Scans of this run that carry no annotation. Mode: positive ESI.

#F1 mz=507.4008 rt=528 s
|Peak m/z|RelativeIntensity|
|:---|:---|
|507.3987|46|
|505.3903|51|
|493.5452|22|
|492.5520|48|
|464.3587|22|
|463.3571|38|
|447.3723|32|
|446.3589|22|
|443.4499|29|
|410.3737|22|
|391.2966|22|
|374.2869|22|
|365.2131|27|
|349.3547|35|
|287.3112|26|
|286.3076|50|
|282.3140|99|
|280.3059|23|
|259.2794|24|
|258.2803|60|
|254.2781|32|
|254.2472|100|
|249.2677|26|
|229.1897|25|
|195.0918|23|
|141.0937|27|
|111.0732|31|
|109.1044|29|

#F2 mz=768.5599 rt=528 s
|Peak m/z|RelativeIntensity|
|:---|:---|
|766.5461|10|
|630.5328|11|
|629.5434|13|
|627.5345|18|
|626.4899|9|
|561.5710|9|
|420.3614|10|
|413.2457|9|
|383.2346|10|
|368.3232|9|
|349.3436|10|
|349.2396|13|
|341.3085|17|
|339.2769|10|
|309.0906|9|
|281.1285|10|
|241.1502|9|
|203.1840|9|
|200.1691|10|
|185.1328|9|
|185.0789|13|
|184.0729|100|
|164.9873|9|
|148.9857|11|
|146.9795|19|
|129.0559|11|
|120.9661|11|
|104.1092|11|

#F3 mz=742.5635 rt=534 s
|Peak m/z|RelativeIntensity|
|:---|:---|
|742.5637|25|
|739.5775|7|
|684.5024|28|
|683.4876|28|
|624.3251|7|
|605.5405|19|
|604.5361|16|
|603.5345|26|
|561.4900|6|
|557.4935|6|
|556.4949|9|
|549.3558|6|
|538.4913|6|
|537.5245|20|
|537.4772|8|
|502.3630|6|
|405.3369|6|
|361.2982|6|
|339.2894|7|
|308.3071|6|
|185.0722|13|
|184.1077|8|
|184.0711|100|
|146.9816|22|
|137.1311|7|
|124.0833|20|
|94.9126|8|
|81.0622|6|

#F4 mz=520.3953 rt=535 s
|Peak m/z|RelativeIntensity|
|:---|:---|
|520.3951|59|
|493.4692|13|
|477.3340|12|
|473.3167|10|
|464.3387|10|
|463.2471|11|
|459.3354|18|
|448.4236|11|
|362.2407|10|
|361.1937|11|
|360.3327|11|
|350.3784|11|
|291.2428|10|
|267.0933|11|
|256.2474|10|
|255.2487|36|
|255.1230|13|
|254.2472|100|
|229.1985|10|
|184.0982|11|
|184.0685|11|
|183.1043|14|
|181.0926|10|
|180.8760|11|
|149.0147|10|
|126.0543|10|
|124.0855|13|
|103.0551|9|

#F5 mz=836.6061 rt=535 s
|Peak m/z|RelativeIntensity|
|:---|:---|
|836.6118|11|
|833.5782|9|
|781.5603|6|
|579.5256|9|
|578.5194|6|
|576.5341|5|
|539.6025|5|
|507.4116|7|
|495.2866|7|
|468.3437|9|
|453.3916|5|
|367.9644|5|
|283.0981|5|
|283.0239|6|
|269.1732|6|
|254.2444|5|
|217.1055|8|
|215.1038|6|
|212.1086|6|
|186.0804|10|
|185.0773|20|
|184.0733|100|
|177.1103|5|
|174.1258|6|
|169.0382|6|
|157.0625|7|
|124.9964|5|
|98.9856|5|

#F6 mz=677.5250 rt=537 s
|Peak m/z|RelativeIntensity|
|:---|:---|
|659.5602|12|
|617.3856|11|
|590.3314|10|
|539.5328|13|
|538.5239|27|
|537.5127|26|
|536.5008|100|
|509.1907|20|
|394.3353|10|
|386.2498|10|
|368.2405|10|
|335.1814|16|
|322.2106|15|
|312.2939|10|
|311.3112|10|
|305.1934|12|
|299.3151|14|
|235.1022|12|
|227.2386|12|
|217.0770|10|
|211.0252|11|
|209.1783|10|
|209.1122|11|
|177.1004|10|
|173.1155|12|
|135.1190|13|
|127.1485|12|
|126.0570|10|

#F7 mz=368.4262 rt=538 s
|Peak m/z|RelativeIntensity|
|:---|:---|
|368.4235|100|
|366.3127|9|
|364.8221|10|
|352.3507|9|
|335.3575|11|
|325.3357|9|
|324.3398|7|
|323.2917|7|
|298.3075|12|
|278.8270|9|
|264.3040|8|
|264.2611|7|
|240.2682|8|
|237.1051|7|
|184.0776|9|
|173.1202|8|
|159.1196|9|
|141.0698|11|
|137.1201|8|
|135.1179|9|
|124.9992|8|
|124.0893|6|
|123.0772|6|
|121.1027|9|
|121.0742|8|
|109.1211|10|
|103.0654|10|
|97.0689|8|

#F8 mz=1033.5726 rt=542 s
|Peak m/z|RelativeIntensity|
|:---|:---|
|783.5956|8|
|782.5743|8|
|645.2978|8|
|644.2986|16|
|643.2874|28|
|622.3118|17|
|621.3182|15|
|561.5782|7|
|496.5479|6|
|465.3826|6|
|431.3009|6|
|419.3839|6|
|415.3373|9|
|415.2877|13|
|414.8157|6|
|414.7898|6|
|414.3383|6|
|414.2717|29|
|413.3236|6|
|413.2669|100|
|412.3850|6|
|411.4755|7|
|410.4636|11|
|409.3238|6|
|371.3333|6|
|369.3403|6|
|212.1126|9|
|184.0714|6|

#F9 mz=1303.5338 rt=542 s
|Peak m/z|RelativeIntensity|
|:---|:---|
|810.6285|10|
|787.6019|10|
|783.5551|10|
|768.5288|10|
|760.6674|11|
|760.5878|22|
|748.7210|10|
|734.5839|13|
|701.2696|11|
|685.4731|10|
|684.8904|10|
|684.4691|15|
|682.3644|11|
|681.5599|10|
|681.3758|36|
|680.3730|67|
|679.3676|100|
|678.5586|12|
|663.6308|10|
|660.6999|10|
|636.2121|12|
|633.4225|11|
|621.2927|11|
|402.3177|10|
|396.3752|14|
|391.3062|11|
|347.1269|14|
|184.0695|11|

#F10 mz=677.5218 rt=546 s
|Peak m/z|RelativeIntensity|
|:---|:---|
|677.5126|15|
|617.4452|15|
|545.4534|15|
|539.5333|21|
|538.5876|14|
|538.5175|61|
|537.5136|37|
|536.5084|100|
|516.4944|13|
|472.2556|15|
|462.0222|16|
|422.3687|13|
|393.2625|13|
|326.3379|15|
|284.2577|18|
|270.3236|16|
|270.2800|18|
|264.2886|15|
|250.2708|14|
|247.1610|13|
|204.0896|13|
|193.1218|14|
|164.9267|14|
|144.0683|19|
|142.0237|13|
|140.1420|13|
|125.0036|13|
|123.1173|15|

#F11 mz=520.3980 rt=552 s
|Peak m/z|RelativeIntensity|
|:---|:---|
|520.3998|31|
|488.7738|5|
|478.9404|5|
|462.0780|4|
|399.3647|4|
|382.1086|5|
|322.2395|7|
|284.2914|5|
|282.2769|4|
|270.9124|5|
|269.3083|5|
|268.1678|6|
|267.1597|8|
|256.2550|13|
|255.2531|20|
|254.2483|100|
|254.1696|5|
|244.2572|6|
|234.1129|4|
|214.1352|8|
|211.2305|5|
|210.0909|6|
|197.0800|5|
|183.1429|4|
|169.0882|5|
|153.0265|5|
|139.0383|5|
|125.0726|4|

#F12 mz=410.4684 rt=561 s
|Peak m/z|RelativeIntensity|
|:---|:---|
|410.4727|100|
|368.1785|11|
|347.3219|11|
|331.3183|10|
|315.1661|9|
|276.2309|9|
|272.2511|14|
|254.2447|10|
|242.2752|10|
|222.2200|9|
|211.1979|9|
|196.1985|9|
|186.2190|10|
|185.1599|10|
|184.0699|24|
|182.0517|9|
|166.0974|11|
|158.9667|9|
|158.1832|16|
|156.1473|13|
|150.9356|13|
|139.1104|16|
|124.0849|11|
|123.0860|12|
|121.0983|9|
|115.9268|10|
|105.0668|12|
|95.0816|9|

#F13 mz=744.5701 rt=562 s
|Peak m/z|RelativeIntensity|
|:---|:---|
|742.5784|6|
|740.5590|3|
|701.2182|4|
|683.4774|4|
|607.5521|4|
|606.5602|13|
|605.5485|26|
|604.5463|4|
|603.5198|15|
|577.5181|3|
|537.5375|3|
|390.3415|3|
|339.3009|5|
|327.1364|3|
|311.3156|3|
|310.2993|4|
|308.2855|3|
|263.1531|4|
|217.1011|3|
|209.1473|3|
|207.1656|4|
|185.0781|6|
|184.1184|4|
|184.0741|100|
|164.0017|7|
|117.0925|5|
|109.0989|3|
|96.0401|3|

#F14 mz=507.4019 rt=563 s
|Peak m/z|RelativeIntensity|
|:---|:---|
|507.3971|18|
|499.7960|17|
|492.5494|78|
|471.0607|15|
|447.3801|26|
|408.4641|18|
|393.1963|15|
|369.2376|15|
|351.3696|14|
|324.3665|15|
|310.3482|18|
|286.3125|25|
|282.3165|82|
|270.3078|14|
|269.3022|14|
|268.3031|14|
|268.1779|14|
|258.2761|24|
|255.2803|15|
|254.2845|100|
|231.2177|14|
|184.0697|14|
|179.0612|16|
|177.1829|17|
|143.1705|19|
|133.0891|17|
|95.0821|16|
|74.9269|17|

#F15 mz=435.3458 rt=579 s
|Peak m/z|RelativeIntensity|
|:---|:---|
|433.3136|64|
|402.2339|56|
|390.3473|59|
|379.1922|43|
|376.3217|33|
|374.2962|53|
|338.9063|90|
|308.3410|56|
|305.2805|59|
|297.2590|71|
|286.3160|50|
|279.0903|57|
|270.3074|69|
|223.1017|73|
|203.0743|93|
|186.2224|47|
|170.1625|64|
|166.0493|69|
|162.0446|59|
|159.1302|50|
|149.0237|63|
|137.1346|71|
|98.9822|100|
|95.0916|71|

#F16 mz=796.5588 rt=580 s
|Peak m/z|RelativeIntensity|
|:---|:---|
|738.5806|15|
|736.6236|12|
|735.5424|11|
|733.5540|21|
|697.4955|12|
|653.5681|18|
|541.3551|15|
|536.6064|20|
|536.5709|13|
|536.5134|12|
|528.2449|12|
|518.5298|14|
|434.4150|13|
|417.3872|11|
|389.3260|12|
|381.3931|14|
|353.2108|12|
|349.2978|13|
|341.3205|11|
|341.1185|12|
|317.1303|12|
|188.1033|17|
|185.0830|30|
|184.0820|100|
|183.7907|11|
|177.1233|11|
|164.0051|13|
|48.9809|12|

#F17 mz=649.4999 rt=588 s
|Peak m/z|RelativeIntensity|
|:---|:---|
|649.4985|54|
|647.6449|14|
|647.4671|100|
|646.3837|13|
|645.5854|13|
|632.6507|15|
|589.4633|27|
|588.4310|13|
|587.4300|29|
|550.6783|12|
|497.1136|13|
|337.2608|13|
|333.2101|15|
|282.2812|34|
|281.2790|14|
|279.2425|13|
|264.2658|39|
|264.2139|20|
|262.2569|44|
|252.2752|22|
|220.1126|13|
|209.0861|14|
|189.1631|13|
|181.1332|15|
|181.1038|14|
|151.1532|14|
|124.0885|16|
|118.0878|12|

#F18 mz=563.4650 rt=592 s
|Peak m/z|RelativeIntensity|
|:---|:---|
|563.4642|100|
|561.4386|36|
|561.4091|33|
|549.4863|13|
|504.4458|38|
|503.4478|83|
|501.4945|16|
|501.4122|41|
|480.4469|18|
|479.5237|18|
|444.4223|13|
|441.3889|18|
|422.4386|13|
|411.4474|15|
|349.2672|13|
|297.3018|15|
|286.3090|14|
|285.2878|14|
|282.3101|42|
|282.1773|14|
|231.2145|12|
|213.1213|13|
|165.1133|17|
|158.9648|13|
|149.0884|13|
|137.1346|13|
|111.1219|13|
|70.8793|13|

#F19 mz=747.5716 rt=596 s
|Peak m/z|RelativeIntensity|
|:---|:---|
|745.6700|13|
|693.3746|11|
|672.5289|11|
|607.6356|10|
|607.5544|41|
|606.5661|47|
|606.5383|22|
|605.6407|13|
|605.5538|56|
|603.9222|13|
|603.5387|31|
|603.5311|35|
|538.5848|14|
|531.4180|10|
|460.3616|10|
|447.3740|20|
|348.2163|12|
|342.3199|11|
|339.2848|10|
|265.2493|10|
|239.1396|10|
|224.0944|12|
|213.1240|10|
|211.1004|12|
|184.0733|100|
|177.0159|10|
|137.1345|11|
|124.0880|10|

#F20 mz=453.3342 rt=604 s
|Peak m/z|RelativeIntensity|
|:---|:---|
|451.4034|13|
|451.2241|11|
|450.4097|14|
|428.4521|12|
|420.3931|11|
|369.1905|11|
|368.2401|12|
|354.3629|12|
|351.3795|11|
|350.3784|29|
|306.3192|10|
|305.3094|11|
|272.2483|13|
|254.2736|10|
|216.1114|12|
|187.0372|100|
|164.1207|11|
|155.1035|12|
|144.0800|12|
|142.0780|12|
|134.9964|12|
|127.1035|14|
|123.1193|13|
|121.1029|15|
|119.0923|14|
|115.0511|11|
|109.0997|12|
|58.9276|12|

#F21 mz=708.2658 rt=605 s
|Peak m/z|RelativeIntensity|
|:---|:---|
|706.5511|9|
|687.2613|10|
|686.2571|7|
|685.2480|14|
|671.2396|5|
|670.2411|26|
|669.2355|70|
|668.4637|6|
|668.2418|34|
|667.7393|7|
|667.2416|100|
|617.5004|5|
|567.5674|4|
|556.2027|4|
|511.5784|5|
|510.5488|6|
|503.5132|4|
|482.5195|8|
|462.4801|4|
|357.0070|4|
|335.0643|10|
|313.2508|4|
|286.3080|4|
|212.1620|4|
|184.0739|14|
|163.0027|5|
|161.0847|4|
|133.0913|5|

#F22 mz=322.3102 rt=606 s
|Peak m/z|RelativeIntensity|
|:---|:---|
|322.3110|100|
|294.1351|7|
|282.1541|11|
|264.2406|9|
|262.1187|6|
|255.1087|9|
|239.1307|9|
|237.1246|5|
|236.2073|9|
|213.0924|7|
|209.1845|9|
|209.1471|6|
|201.0965|13|
|181.1579|8|
|166.0008|10|
|157.0808|11|
|155.1461|9|
|154.1302|11|
|152.1083|6|
|124.0832|9|
|122.0830|12|
|111.0801|10|
|110.0580|10|

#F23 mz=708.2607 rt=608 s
|Peak m/z|RelativeIntensity|
|:---|:---|
|708.2568|8|
|706.5371|100|
|705.5192|4|
|686.2474|8|
|685.2349|7|
|670.2281|13|
|669.2347|27|
|668.3188|3|
|668.2399|28|
|667.2368|79|
|661.4423|3|
|615.0883|3|
|579.1342|4|
|538.5990|5|
|510.5494|5|
|482.1010|5|
|461.4763|5|
|419.2268|5|
|361.0724|4|
|346.2700|4|
|316.1402|4|
|286.3179|5|
|285.2525|3|
|258.2263|4|
|184.0724|18|
|168.1116|3|
|166.0971|4|
|131.1097|3|

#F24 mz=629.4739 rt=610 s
|Peak m/z|RelativeIntensity|
|:---|:---|
|629.4759|100|
|627.4601|18|
|627.2561|14|
|625.4951|13|
|585.9858|13|
|483.5297|14|
|403.3331|12|
|394.7326|12|
|374.2498|15|
|373.2283|19|
|326.3330|12|
|319.2028|12|
|318.2221|12|
|317.2125|21|
|314.2771|14|
|287.1898|15|
|282.2894|12|
|280.1960|14|
|274.8481|15|
|267.1974|12|
|244.2153|12|
|239.1509|15|
|187.1151|12|
|182.0220|15|
|167.0542|16|
|150.1039|12|
|111.0941|13|
|108.0811|16|

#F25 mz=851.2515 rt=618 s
|Peak m/z|RelativeIntensity|
|:---|:---|
|783.5622|25|
|782.5793|16|
|510.5644|18|
|482.5344|18|
|447.1257|26|
|446.1205|17|
|445.2002|17|
|445.1296|26|
|431.0825|26|
|430.0896|37|
|429.0942|48|
|374.0858|19|
|373.0972|31|
|372.1028|40|
|371.1012|100|
|361.0181|24|
|359.0274|46|
|358.0577|25|
|357.0645|31|
|356.0717|44|
|355.0653|79|
|299.0634|54|
|297.0800|35|
|281.0548|17|
|239.0945|24|
|223.0599|33|
|167.0576|21|
|149.0387|20|

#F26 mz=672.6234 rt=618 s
|Peak m/z|RelativeIntensity|
|:---|:---|
|672.6277|100|
|670.4130|16|
|656.5123|16|
|631.4086|22|
|630.3746|26|
|629.3731|60|
|616.4467|18|
|615.4879|22|
|615.4740|16|
|615.4567|37|
|482.5296|15|
|473.5019|15|
|458.4703|17|
|343.1621|17|
|327.2809|16|
|289.2950|15|
|280.2663|18|
|264.2664|16|
|184.0709|26|
|166.1010|19|
|135.8355|17|
|133.0869|17|
|131.0959|18|
|124.0817|16|
|121.0477|17|
|111.1337|21|
|109.1000|20|
|97.0980|17|

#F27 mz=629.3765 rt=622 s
|Peak m/z|RelativeIntensity|
|:---|:---|
|629.3757|100|
|627.4514|7|
|626.2647|6|
|575.5085|6|
|571.4908|8|
|553.3237|6|
|550.1301|7|
|511.4348|6|
|495.4727|9|
|482.5367|7|
|403.3603|6|
|389.3470|7|
|375.3281|6|
|348.3284|7|
|347.2607|7|
|333.1896|6|
|313.2754|10|
|269.2533|7|
|264.2642|15|
|206.1254|6|
|192.1582|7|
|179.1809|6|
|172.1183|8|
|166.0957|8|
|164.0806|6|
|153.1349|7|
|135.1125|6|
|132.0021|7|

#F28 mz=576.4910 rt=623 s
|Peak m/z|RelativeIntensity|
|:---|:---|
|576.4938|100|
|573.5790|13|
|544.4015|12|
|536.5594|12|
|521.6587|13|
|520.5782|18|
|518.5698|12|
|517.4236|27|
|515.4476|15|
|515.3991|14|
|457.3815|11|
|371.3500|12|
|364.3012|12|
|351.2439|15|
|335.3101|11|
|317.2117|17|
|314.3118|11|
|287.1691|13|
|282.3095|17|
|277.9805|11|
|269.2870|11|
|268.2996|15|
|254.2817|22|
|201.0668|11|
|130.0992|10|
|129.9876|11|
|125.1319|11|
|124.1045|13|

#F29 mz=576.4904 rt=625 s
|Peak m/z|RelativeIntensity|
|:---|:---|
|576.4902|100|
|573.5269|11|
|546.5072|8|
|538.5779|8|
|536.5878|13|
|534.4554|8|
|531.4084|14|
|527.5024|7|
|520.5726|20|
|517.4242|16|
|515.4594|7|
|492.5627|8|
|471.4653|8|
|463.0310|8|
|384.2137|8|
|380.8547|7|
|375.4008|7|
|349.1930|8|
|296.3280|19|
|282.3217|8|
|261.1192|8|
|247.2337|8|
|207.2061|11|
|177.1120|7|
|166.0912|8|
|134.0939|8|
|96.1071|8|
|95.0829|7|

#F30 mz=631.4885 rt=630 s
|Peak m/z|RelativeIntensity|
|:---|:---|
|631.4881|100|
|629.5218|16|
|629.4743|18|
|587.4581|10|
|577.5192|12|
|576.4938|19|
|377.2471|11|
|375.2527|12|
|357.1734|12|
|349.2054|11|
|337.2558|11|
|321.2435|21|
|319.2287|29|
|319.1761|12|
|313.2711|21|
|305.2420|12|
|289.0349|10|
|283.0509|14|
|271.2215|10|
|264.2774|11|
|184.8890|12|
|179.1768|11|
|173.1310|18|
|169.1181|12|
|165.1198|13|
|130.0624|11|
|124.0912|10|
|107.9652|11|

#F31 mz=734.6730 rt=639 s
|Peak m/z|RelativeIntensity|
|:---|:---|
|734.6742|11|
|732.7469|11|
|732.6734|15|
|732.6249|13|
|731.7029|13|
|731.6525|17|
|674.6530|14|
|637.6375|10|
|591.6001|10|
|538.6567|16|
|535.5077|11|
|461.3800|8|
|433.4052|8|
|381.1699|9|
|338.2132|9|
|321.2917|9|
|286.3574|17|
|277.0859|10|
|257.2628|11|
|237.2575|8|
|228.2475|8|
|195.1645|9|
|186.1006|10|
|185.1315|8|
|185.1007|10|
|184.0991|100|
|174.1738|8|
|138.1209|12|

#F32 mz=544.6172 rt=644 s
|Peak m/z|RelativeIntensity|
|:---|:---|
|542.6499|15|
|541.6788|23|
|523.6881|11|
|461.2232|10|
|431.9467|12|
|363.3678|13|
|360.3652|10|
|309.3302|9|
|304.3276|11|
|304.0941|10|
|288.3300|9|
|286.3487|20|
|285.3081|18|
|284.3047|25|
|283.3026|100|
|281.3417|14|
|277.2455|9|
|256.2937|10|
|255.2686|10|
|202.1176|10|
|194.2125|10|
|185.8088|11|
|163.1667|12|
|152.1414|11|
|152.0997|11|
|135.1331|10|
|122.0997|9|
|96.0999|10|

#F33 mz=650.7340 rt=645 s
|Peak m/z|RelativeIntensity|
|:---|:---|
|648.5298|9|
|632.7284|15|
|614.7106|7|
|592.5840|6|
|538.6779|12|
|425.2755|6|
|370.4540|7|
|351.2982|6|
|337.4092|8|
|309.3267|6|
|306.3307|6|
|292.3399|6|
|283.3223|16|
|282.3533|15|
|282.3187|19|
|278.3090|6|
|266.3093|9|
|265.3099|27|
|264.3049|100|
|252.2370|7|
|220.0402|6|
|202.1374|7|
|192.1679|7|
|191.1771|7|
|177.0351|6|
|167.0908|7|
|121.1198|7|
|107.0984|17|

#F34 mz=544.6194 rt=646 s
|Peak m/z|RelativeIntensity|
|:---|:---|
|544.6251|22|
|542.7643|11|
|542.6470|21|
|542.5744|12|
|541.6775|18|
|537.3085|8|
|528.5938|8|
|505.4836|8|
|487.4832|9|
|445.4191|11|
|385.7013|9|
|360.3534|8|
|306.3616|8|
|288.3128|8|
|285.3083|8|
|284.3570|10|
|284.3059|34|
|283.3004|100|
|270.3265|9|
|256.2952|9|
|222.2244|8|
|216.9662|9|
|165.1101|8|
|149.1474|8|
|149.0018|10|
|138.1304|11|
|138.1094|9|
|121.1218|8|

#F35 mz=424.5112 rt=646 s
|Peak m/z|RelativeIntensity|
|:---|:---|
|424.5088|100|
|419.7953|11|
|412.7907|16|
|383.3157|11|
|357.2244|21|
|340.2053|11|
|285.3400|15|
|270.3116|13|
|249.1286|10|
|242.2856|54|
|237.1445|12|
|228.2590|14|
|222.0911|12|
|214.2482|23|
|214.1934|11|
|201.2365|12|
|200.2297|36|
|199.2533|16|
|193.0449|10|
|189.1619|13|
|185.1236|13|
|181.1262|14|
|158.1778|12|
|156.1592|13|
|151.1717|11|
|145.0824|11|
|132.0930|15|
|109.0824|14|

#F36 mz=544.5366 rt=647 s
|Peak m/z|RelativeIntensity|
|:---|:---|
|544.5345|39|
|542.7018|9|
|542.6020|8|
|542.5591|14|
|542.5219|15|
|542.4511|12|
|542.2335|10|
|541.5917|47|
|539.1321|9|
|497.4200|8|
|478.1986|8|
|429.3773|9|
|425.4077|9|
|409.1303|9|
|351.2486|8|
|345.3503|8|
|289.3199|8|
|286.3119|11|
|285.2534|9|
|284.2616|30|
|283.2604|100|
|268.0663|11|
|215.1281|8|
|178.0146|9|
|144.1092|9|
|138.1400|9|
|117.0841|9|
|107.0904|10|

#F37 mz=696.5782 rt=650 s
|Peak m/z|RelativeIntensity|
|:---|:---|
|564.7620|11|
|562.5746|16|
|561.6813|12|
|561.5825|37|
|561.2738|9|
|561.0527|10|
|560.6695|10|
|560.5820|100|
|559.0038|11|
|538.6600|15|
|510.6244|27|
|501.5927|12|
|486.3674|9|
|482.7223|10|
|429.3125|10|
|315.3637|11|
|303.3521|11|
|266.3015|10|
|264.3021|15|
|258.2979|9|
|233.2466|10|
|231.1414|10|
|205.2371|13|
|157.0133|9|
|155.1630|10|
|137.1587|10|
|132.1187|10|
|118.1005|10|

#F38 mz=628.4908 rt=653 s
|Peak m/z|RelativeIntensity|
|:---|:---|
|625.4938|4|
|593.5091|6|
|590.5057|4|
|573.4730|5|
|572.4500|5|
|571.4805|9|
|562.5667|5|
|562.5085|16|
|561.5648|9|
|561.5046|64|
|560.5016|100|
|544.1172|5|
|472.4587|5|
|401.3730|4|
|373.4159|4|
|361.3123|4|
|359.0450|4|
|307.2981|6|
|291.1933|5|
|282.2772|6|
|224.1480|5|
|224.0795|5|
|196.1100|4|
|173.0790|4|
|155.0989|5|
|118.0859|4|
|111.1156|4|
|109.1028|4|

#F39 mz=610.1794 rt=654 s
|Peak m/z|RelativeIntensity|
|:---|:---|
|608.5624|20|
|608.2301|21|
|590.6424|17|
|521.5226|17|
|431.4284|17|
|422.1376|17|
|403.3724|21|
|402.0799|17|
|356.0729|48|
|355.0700|100|
|299.0612|38|
|285.0110|34|
|281.0413|23|
|275.2729|17|
|266.9988|19|
|264.2679|20|
|252.2664|20|
|240.0848|18|
|223.0827|19|
|222.0950|23|
|201.7863|18|
|192.0769|19|
|185.7902|16|
|183.1445|19|
|180.1600|22|
|149.0416|29|
|147.0628|34|
|121.1001|17|

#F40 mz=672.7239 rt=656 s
|Peak m/z|RelativeIntensity|
|:---|:---|
|672.7245|100|
|670.6896|10|
|657.6215|14|
|601.0536|12|
|560.5861|27|
|551.5252|11|
|536.9036|12|
|520.5801|13|
|510.5458|11|
|491.5782|10|
|459.4186|13|
|403.3258|13|
|355.3254|11|
|337.2998|10|
|329.1316|11|
|306.1314|13|
|282.3218|10|
|271.2726|10|
|264.3068|19|
|257.0417|12|
|154.1402|12|
|134.0986|15|
|133.1083|13|
|133.0785|13|
|131.1022|12|
|125.1175|14|
|113.0893|10|
|104.1228|11|

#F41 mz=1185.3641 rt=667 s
|Peak m/z|RelativeIntensity|
|:---|:---|
|686.6536|8|
|666.4568|8|
|664.7420|12|
|664.6577|40|
|663.6545|75|
|663.3136|9|
|632.8116|9|
|607.5624|21|
|599.3850|9|
|577.5775|9|
|528.7097|10|
|527.3803|8|
|526.7334|11|
|526.6875|8|
|525.7368|50|
|525.6852|11|
|524.7294|59|
|523.8298|8|
|523.7224|56|
|522.7159|100|
|522.6224|12|
|521.4119|9|
|519.5847|9|
|518.5876|10|
|507.6759|8|
|365.2693|8|
|359.6675|11|
|214.2013|9|

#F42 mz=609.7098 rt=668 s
|Peak m/z|RelativeIntensity|
|:---|:---|
|609.7067|100|
|607.7838|13|
|606.7446|8|
|606.6559|8|
|590.7197|7|
|552.7484|7|
|520.6505|7|
|510.7199|7|
|487.5793|8|
|483.0158|7|
|478.4738|7|
|451.4778|7|
|409.1455|8|
|339.3665|7|
|327.3380|7|
|313.0488|7|
|305.8447|8|
|250.2550|8|
|248.7822|7|
|238.0785|8|
|179.1897|8|
|165.2144|11|
|151.1915|8|
|133.1323|7|
|124.1278|7|
|105.0995|7|
|96.1163|7|
|92.1012|8|

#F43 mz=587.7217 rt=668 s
|Peak m/z|RelativeIntensity|
|:---|:---|
|585.7269|11|
|585.6841|18|
|584.7933|11|
|584.6907|12|
|544.7119|15|
|527.3311|12|
|470.5359|11|
|381.2594|11|
|369.1831|10|
|323.3986|58|
|313.3917|11|
|309.3847|35|
|308.3840|88|
|307.3758|32|
|306.3687|100|
|302.7305|13|
|237.1897|13|
|219.2112|11|
|208.9514|11|
|191.2444|15|
|181.2153|10|
|177.9835|10|
|168.9767|11|
|167.0903|11|
|151.1801|12|
|149.0706|10|
|139.1862|11|
|107.0817|11|

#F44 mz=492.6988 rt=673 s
|Peak m/z|RelativeIntensity|
|:---|:---|
|490.6660|100|
|490.5767|59|
|490.4645|70|
|490.4337|75|
|488.5907|59|
|482.3444|87|
|459.5534|64|
|450.1620|86|
|429.5083|86|
|419.3837|70|
|387.4614|64|
|365.2585|96|
|305.3311|81|
|297.0884|64|
|291.3460|64|
|286.1167|67|
|247.1736|83|
|244.9252|70|
|229.1490|61|
|224.1835|62|
|217.1550|86|
|203.1306|70|
|198.1267|75|
|197.0480|70|
|181.2131|78|
|167.1678|70|
|123.1532|94|
|108.0862|88|

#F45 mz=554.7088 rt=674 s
|Peak m/z|RelativeIntensity|
|:---|:---|
|554.7158|100|
|552.7712|45|
|552.7632|25|
|552.7246|21|
|551.7773|15|
|537.5955|25|
|536.7569|15|
|535.6982|24|
|534.7076|21|
|515.5847|21|
|511.7108|20|
|493.6906|45|
|492.6987|77|
|366.1968|16|
|356.7626|15|
|313.3863|30|
|312.3874|27|
|311.3861|88|
|297.3684|28|
|284.3447|16|
|284.3348|19|
|283.3556|32|
|219.1532|16|
|211.2617|16|
|185.2268|15|
|172.1279|15|
|145.1398|15|
|121.1354|14|

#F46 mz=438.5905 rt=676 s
|Peak m/z|RelativeIntensity|
|:---|:---|
|437.0900|39|
|393.7563|51|
|390.3750|46|
|386.6602|39|
|380.2872|47|
|376.3894|53|
|369.3222|100|
|338.2191|48|
|335.3733|78|
|304.2907|76|
|303.2304|44|
|267.2091|75|
|257.2904|52|
|255.2948|54|
|251.2199|42|
|241.1297|65|
|214.1374|68|
|200.2514|61|
|197.0910|78|
|186.2289|48|
|186.1909|91|
|176.1153|48|
|140.0851|60|
|137.1686|60|
|127.1284|71|
|124.1292|48|
|119.0871|75|
|109.1315|60|

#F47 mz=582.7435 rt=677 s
|Peak m/z|RelativeIntensity|
|:---|:---|
|582.7463|100|
|580.7930|16|
|580.7390|13|
|580.6228|11|
|580.5357|11|
|521.7300|31|
|520.7265|49|
|510.7391|11|
|497.3380|13|
|494.6972|11|
|493.6908|12|
|492.6872|31|
|490.3973|12|
|326.3970|11|
|319.2354|12|
|311.3792|41|
|303.3176|13|
|282.3538|25|
|261.1434|11|
|217.0412|12|
|203.9848|11|
|199.8767|11|
|172.8320|17|
|155.9183|10|
|124.1178|11|
|121.1020|12|
|109.1332|11|
|95.1163|11|

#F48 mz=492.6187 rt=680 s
|Peak m/z|RelativeIntensity|
|:---|:---|
|490.5494|40|
|477.5656|45|
|449.3977|39|
|444.4538|34|
|443.4360|34|
|430.4716|41|
|428.3295|34|
|366.3967|32|
|282.3500|39|
|282.3119|32|
|276.3318|35|
|272.3360|37|
|270.3143|32|
|268.3316|100|
|258.3167|45|
|247.1381|48|
|240.2998|60|
|222.2714|32|
|191.2094|32|
|187.0567|32|
|163.0219|37|
|159.1415|39|
|155.1272|32|
|125.1517|33|
|125.1028|32|
|109.1133|44|
|103.0917|39|
|60.9053|34|

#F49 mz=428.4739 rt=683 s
|Peak m/z|RelativeIntensity|
|:---|:---|
|428.4756|100|
|412.3091|6|
|385.3989|6|
|362.0660|6|
|347.1785|7|
|329.2945|6|
|304.3391|8|
|301.1983|6|
|297.1786|7|
|271.2879|7|
|245.2178|8|
|235.1774|6|
|225.1827|9|
|221.9872|9|
|210.1362|10|
|201.1990|7|
|187.1810|7|
|184.9330|7|
|177.2105|7|
|176.0929|8|
|173.1167|5|
|172.2024|8|
|170.0880|6|
|156.1968|9|
|156.1198|9|
|149.1597|9|
|132.1291|6|
|107.1061|10|

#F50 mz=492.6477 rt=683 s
|Peak m/z|RelativeIntensity|
|:---|:---|
|489.5761|70|
|489.5277|61|
|477.1941|99|
|449.4398|58|
|447.5193|80|
|434.7183|58|
|434.4945|61|
|429.6598|67|
|415.4718|70|
|414.4918|70|
|350.3676|59|
|301.2535|56|
|301.1017|63|
|292.3220|58|
|284.3556|100|
|263.2606|94|
|254.2907|71|
|254.1164|76|
|252.3101|56|
|244.3066|54|
|231.1825|71|
|222.2776|67|
|211.0739|57|
|179.1743|59|
|166.1264|84|
|153.1263|75|
|135.1419|68|
|105.0904|65|

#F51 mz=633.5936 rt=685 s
|Peak m/z|RelativeIntensity|
|:---|:---|
|633.5962|45|
|631.6035|46|
|631.5698|48|
|631.5226|17|
|613.7823|17|
|574.6434|16|
|574.5882|18|
|574.5759|20|
|573.5632|46|
|572.6180|16|
|563.5861|25|
|562.5835|21|
|521.6570|15|
|482.5896|20|
|439.3991|17|
|424.1942|16|
|313.3220|16|
|307.3671|19|
|282.3231|35|
|281.2419|15|
|268.3366|28|
|264.3110|100|
|252.3082|19|
|250.2834|17|
|240.2624|18|
|133.1005|16|
|123.1344|16|
|97.1143|15|

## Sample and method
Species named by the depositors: Pseudomonas aeruginosa group
MS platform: maXis
Health: cystic fibrosis
Material: sputum culture in artificial CF medium
Setting: pH 5
Dataset: WinCF pH Experiments
Accession: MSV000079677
